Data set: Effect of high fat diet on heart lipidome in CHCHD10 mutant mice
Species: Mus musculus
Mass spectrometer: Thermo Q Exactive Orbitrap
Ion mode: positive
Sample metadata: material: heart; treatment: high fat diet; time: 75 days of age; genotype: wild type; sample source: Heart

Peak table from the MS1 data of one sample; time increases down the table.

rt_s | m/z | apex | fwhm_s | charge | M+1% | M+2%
380 | 536.1639 | 2.5e5 | 20 | - | - | -
380 | 738.4649 | 2.3e5 | 6 | - | - | -
380 | 630.3410 | 2.3e5 | 8 | - | - | -
381 | 560.3098 | 1.6e6 | 8 | 1 | 27 | -
381 | 530.3480 | 1.4e6 | 8 | 1 | 40 | -
381 | 511.3874 | 1.1e6 | 9 | - | - | -
381 | 523.2465 | 6.9e5 | 7 | 1 | 36 | -
381 | 617.2978 | 3.1e5 | 15 | - | - | -
381 | 652.3309 | 3.0e5 | 9 | - | - | -
381 | 509.3015 | 2.4e5 | 6 | - | - | -
381 | 610.1837 | 2.3e5 | 21 | - | - | -
382 | 482.4054 | 5.2e5 | 77 | - | - | -
382 | 570.4567 | 4.2e5 | 49 | - | - | -
382 | 507.2703 | 3.1e5 | 6 | - | - | -
382 | 786.5999 | 3.1e5 | 4 | - | - | -
382 | 788.6147 | 2.9e5 | 5 | - | - | -
382 | 445.1198 | 2.8e5 | 6 | 1 | 39 | -
382 | 636.4204 | 2.4e5 | 8 | - | - | -
382 | 878.8130 | 2.4e5 | 20 | - | - | -
384 | 454.2921 | 4.8e6 | 8 | 1 | 29 | 4
384 | 476.2739 | 1.1e6 | 8 | 1 | 20 | -
384 | 414.3570 | 1.1e6 | 9 | 1 | 31 | -
384 | 463.1302 | 3.5e5 | 7 | 1 | 24 | -
384 | 667.3741 | 3.3e5 | 9 | 1 | 43 | -
384 | 498.2561 | 3.3e5 | 6 | - | - | -
384 | 371.1008 | 3.2e5 | 6 | - | - | -
384 | 313.2730 | 2.6e5 | 8 | - | - | -
384 | 480.1572 | 2.3e5 | 7 | 1 | 38 | -
385 | 496.3989 | 4.1e6 | 9 | 1 | 31 | 7
386 | 621.3324 | 2.3e6 | 11 | 1 | 33 | -
386 | 512.4152 | 5.6e5 | 9 | 1 | 31 | -
386 | 472.4006 | 5.5e5 | 8 | 1 | 34 | -
386 | 686.5040 | 2.4e5 | 12 | - | - | -
387 | 643.3141 | 6.4e5 | 12 | 1 | 32 | -
387 | 309.2420 | 4.9e5 | 19 | 1 | 23 | -
388 | 392.3128 | 1.4e6 | 11 | 1 | 24 | -
388 | 415.3886 | 9.7e5 | 12 | 1 | 23 | -
388 | 408.2867 | 9.7e5 | 11 | 1 | 29 | -
388 | 638.4384 | 2.7e5 | 8 | 1 | 51 | -
388 | 608.3901 | 2.5e5 | 13 | - | - | -
389 | 666.4329 | 8.8e5 | 8 | 1 | 40 | 10
389 | 622.4068 | 6.1e5 | 9 | 1 | 35 | -
389 | 354.3362 | 3.7e5 | 9 | 1 | 28 | -
391 | 531.3157 | 2.2e6 | 11 | 1 | 29 | 5
391 | 478.3887 | 1.6e6 | 9 | 1 | 27 | -
391 | 469.3412 | 1.5e6 | 9 | 1 | 29 | -
391 | 540.3654 | 1.4e6 | 7 | 1 | 31 | 8
391 | 1037.7247 | 5.7e5 | 7 | 1 | 58 | -
391 | 440.3727 | 4.9e5 | 9 | 1 | 27 | -
391 | 1033.6295 | 4.3e5 | 7 | - | - | -
391 | 1015.7425 | 4.0e5 | 6 | 1 | 53 | -
391 | 562.3476 | 3.6e5 | 7 | 1 | 32 | -
391 | 527.3067 | 2.8e5 | 5 | - | - | -
391 | 571.3046 | 2.4e5 | 9 | - | - | -
391 | 688.4145 | 2.4e5 | 7 | - | - | -
391 | 412.3776 | 2.4e5 | 9 | - | - | -
391 | 498.4156 | 2.3e5 | 6 | - | - | -
392 | 486.3459 | 4.6e6 | 8 | - | - | -
392 | 336.3255 | 4.3e6 | 9 | 1 | 24 | 2
392 | 525.3085 | 3.2e6 | 7 | - | - | -
392 | 995.6779 | 3.0e6 | 7 | 1 | 53 | 17
392 | 376.3181 | 2.0e6 | 8 | 1 | 26 | -
392 | 1017.6595 | 1.3e6 | 7 | 1 | 58 | 13
392 | 346.3328 | 1.2e6 | 9 | 1 | 24 | -
392 | 508.3278 | 8.8e5 | 8 | - | - | -
392 | 972.6899 | 7.4e5 | 7 | - | - | -
392 | 399.3941 | 7.3e5 | 9 | 1 | 30 | -
392 | 392.2926 | 6.9e5 | 8 | - | - | -
392 | 319.2992 | 6.9e5 | 9 | 1 | 25 | -
392 | 1011.6470 | 5.5e5 | 6 | 1 | 44 | -
392 | 547.2901 | 5.0e5 | 9 | - | - | -
392 | 966.6522 | 4.8e5 | 6 | 1 | 57 | -
392 | 1039.6420 | 4.4e5 | 7 | 1 | 50 | -
392 | 994.6721 | 3.8e5 | 7 | - | - | -
392 | 593.2864 | 3.7e5 | 11 | 1 | 33 | -
392 | 642.4775 | 3.6e5 | 8 | 1 | 32 | -
392 | 543.2723 | 2.8e5 | 9 | 1 | 46 | -
392 | 988.6324 | 2.3e5 | 6 | 1 | 48 | -
392 | 874.7848 | 2.2e5 | 35 | - | - | -
392 | 524.3032 | 2.2e5 | 6 | - | - | -
393 | 480.3084 | 3.4e6 | 8 | 1 | 28 | 4
393 | 548.3706 | 2.1e6 | 7 | 1 | 36 | -
393 | 502.2896 | 7.3e5 | 8 | 1 | 22 | -
393 | 468.3889 | 4.9e5 | 12 | 1 | 26 | -
393 | 570.3523 | 4.5e5 | 8 | 1 | 39 | -
393 | 616.2934 | 2.6e5 | 13 | - | - | -
393 | 398.3736 | 2.2e5 | 7 | 1 | 25 | -
394 | 702.5351 | 2.7e5 | 36 | - | - | -
394 | 599.3030 | 2.4e5 | 11 | - | - | -
395 | 480.3445 | 4.6e6 | 8 | 1 | 25 | 5
395 | 502.3272 | 2.9e5 | 7 | 1 | 33 | -
396 | 1109.6631 | 2.2e5 | 7 | 1 | 59 | -
398 | 583.3236 | 2.3e6 | 8 | 1 | 28 | 8
398 | 601.3343 | 1.5e6 | 8 | 1 | 31 | 8
398 | 441.2396 | 6.7e5 | 14 | - | - | -
398 | 341.3045 | 4.9e5 | 10 | 1 | 23 | -
398 | 647.3486 | 4.6e5 | 11 | 1 | 38 | -
398 | 645.2979 | 4.2e5 | 7 | 1 | 36 | -
398 | 598.4516 | 2.7e5 | 10 | 1 | 41 | -
398 | 312.3620 | 2.5e5 | 11 | - | - | -
399 | 714.4679 | 1.2e6 | 8 | 1 | 44 | 11
399 | 623.3160 | 1.1e6 | 8 | 1 | 30 | 7
399 | 735.3973 | 3.8e5 | 6 | 1 | 42 | -
399 | 403.2839 | 3.3e5 | 14 | 1 | 32 | -
399 | 458.3834 | 3.1e5 | 10 | 1 | 27 | -
399 | 742.5009 | 2.8e5 | 7 | 1 | 55 | -
399 | 719.4232 | 2.8e5 | 8 | 1 | 41 | -
400 | 424.3627 | 3.6e5 | 12 | 1 | 23 | -
400 | 658.5090 | 2.9e5 | 26 | - | - | -
401 | 675.2603 | 3.6e6 | 7 | 1 | 35 | 12
401 | 597.3327 | 2.3e6 | 10 | 1 | 28 | 4
401 | 681.3420 | 1.3e6 | 7 | - | - | -
401 | 700.3129 | 1.1e6 | 7 | 1 | 38 | 9
401 | 710.3933 | 8.5e5 | 7 | 1 | 48 | 9
401 | 695.3577 | 3.6e5 | 10 | - | - | -
401 | 636.4227 | 2.6e5 | 13 | 1 | 40 | -
401 | 581.2413 | 2.1e5 | 7 | 1 | 35 | -
402 | 738.4246 | 4.9e6 | 7 | 1 | 48 | 11
402 | 352.3204 | 4.8e6 | 8 | 1 | 24 | 3
402 | 659.2860 | 3.9e6 | 7 | 1 | 37 | 9
402 | 697.3607 | 3.1e6 | 7 | 1 | 39 | 13
402 | 724.4090 | 2.7e6 | 7 | 1 | 38 | 10
402 | 526.3136 | 1.4e6 | 11 | 1 | 32 | -
402 | 374.3024 | 1.0e6 | 10 | 1 | 25 | -
402 | 696.3793 | 9.9e5 | 7 | - | - | -
402 | 335.2939 | 9.4e5 | 8 | 1 | 21 | -
402 | 619.3146 | 6.1e5 | 10 | 1 | 33 | -
402 | 397.3783 | 4.3e5 | 8 | 1 | 29 | -
402 | 548.2950 | 4.0e5 | 10 | 1 | 31 | -
402 | 390.2759 | 3.3e5 | 10 | - | - | -
402 | 663.5489 | 2.7e5 | 18 | 1 | 49 | -
402 | 680.3471 | 2.7e5 | 7 | - | - | -
402 | 453.4406 | 2.7e5 | 10 | 1 | 30 | -
402 | 649.5331 | 2.6e5 | 16 | 1 | 44 | -
402 | 792.4103 | 2.1e5 | 8 | 1 | 63 | -
405 | 358.3674 | 3.0e6 | 8 | 1 | 24 | 3
405 | 420.3105 | 2.2e5 | 10 | 1 | 34 | -
406 | 482.3602 | 2.3e6 | 8 | 1 | 27 | 6
406 | 425.2658 | 7.6e5 | 16 | 1 | 25 | -
406 | 506.3605 | 3.1e5 | 10 | 1 | 37 | -
407 | 510.3552 | 2.8e6 | 8 | 1 | 28 | 5
407 | 645.3304 | 1.7e6 | 10 | 1 | 34 | -
407 | 504.4044 | 4.9e5 | 8 | 1 | 32 | -
407 | 667.3126 | 4.5e5 | 11 | 1 | 35 | -
407 | 380.3367 | 2.5e5 | 10 | 1 | 22 | -
408 | 324.2895 | 3.1e5 | 9 | 1 | 24 | -
415 | 438.2977 | 2.0e6 | 10 | 1 | 24 | 4
415 | 508.3764 | 7.1e5 | 10 | 1 | 30 | -
415 | 460.2798 | 4.2e5 | 10 | 1 | 29 | -
416 | 650.4391 | 9.4e5 | 12 | 1 | 39 | 9
418 | 370.3678 | 1.4e6 | 7 | 1 | 22 | -
419 | 314.3415 | 2.3e5 | 10 | 1 | 23 | -
419 | 693.4945 | 2.2e5 | 28 | - | - | -
421 | 649.3642 | 1.8e6 | 11 | 1 | 36 | 8
421 | 671.3462 | 5.2e5 | 10 | 1 | 35 | -
423 | 650.4825 | 2.4e5 | 10 | 1 | 30 | -
424 | 464.3132 | 1.0e6 | 8 | 1 | 26 | -
424 | 438.3784 | 3.6e5 | 104 | - | - | -
424 | 486.2955 | 2.5e5 | 8 | 1 | 26 | -
424 | 401.2661 | 2.3e5 | 8 | 1 | 31 | -
425 | 722.5153 | 2.5e5 | 22 | 1 | 40 | -
427 | 420.3318 | 5.2e5 | 75 | 1 | 25 | -
427 | 280.2633 | 3.6e5 | 7 | 1 | 17 | -
427 | 505.2722 | 3.4e5 | 36 | 1 | 31 | -
427 | 311.2579 | 3.3e5 | 15 | 1 | 22 | -
427 | 377.2659 | 2.2e5 | 9 | 1 | 24 | -
430 | 546.3531 | 7.9e5 | 10 | 1 | 33 | 6
430 | 638.4028 | 5.0e5 | 9 | 1 | 45 | 11
430 | 338.3416 | 2.7e5 | 16 | 1 | 25 | -
434 | 511.3181 | 2.9e5 | 7 | 1 | 37 | -
435 | 270.3155 | 6.6e5 | 9 | 1 | 19 | -
435 | 563.2655 | 3.2e5 | 9 | 1 | 46 | -
437 | 550.3873 | 2.5e5 | 9 | - | - | -
438 | 751.5358 | 2.4e5 | 26 | 2 | 87 | -
439 | 472.3999 | 4.8e6 | 10 | 1 | 29 | 5
439 | 916.6570 | 2.8e5 | 9 | 1 | 46 | 17
440 | 326.3781 | 4.6e5 | 10 | 1 | 24 | -
440 | 377.2661 | 2.8e5 | 9 | 1 | 19 | -
443 | 498.4151 | 1.8e6 | 10 | 1 | 34 | 6
443 | 407.2554 | 2.3e5 | 8 | 1 | 24 | -
445 | 872.6298 | 8.0e5 | 8 | 1 | 52 | -
445 | 786.5992 | 6.1e5 | 6 | 1 | 48 | -
445 | 810.6014 | 5.9e5 | 4 | 1 | 59 | -
445 | 354.3364 | 5.5e5 | 16 | 1 | 22 | -
445 | 788.6146 | 4.4e5 | 6 | - | - | -
445 | 760.5831 | 3.3e5 | 9 | - | - | -
445 | 782.5676 | 2.6e5 | 4 | - | - | -
446 | 371.1008 | 5.3e5 | 8 | 1 | 27 | 19
446 | 537.3333 | 4.5e5 | 6 | 1 | 21 | -
446 | 555.1766 | 4.4e5 | 7 | - | - | -
446 | 355.0696 | 2.9e5 | 7 | - | - | -
446 | 854.5527 | 2.3e5 | 16 | - | - | -
447 | 554.1761 | 7.1e5 | 8 | - | - | -
447 | 608.3924 | 6.1e5 | 18 | 1 | 41 | -
447 | 648.4231 | 3.3e5 | 9 | 1 | 28 | -
447 | 442.3887 | 2.9e5 | 11 | - | - | -
447 | 515.3524 | 2.6e5 | 9 | 1 | 39 | -
447 | 496.4207 | 2.4e5 | 95 | - | - | -
449 | 622.4076 | 1.3e6 | 12 | 1 | 42 | -
449 | 506.3599 | 8.1e5 | 9 | 1 | 27 | -
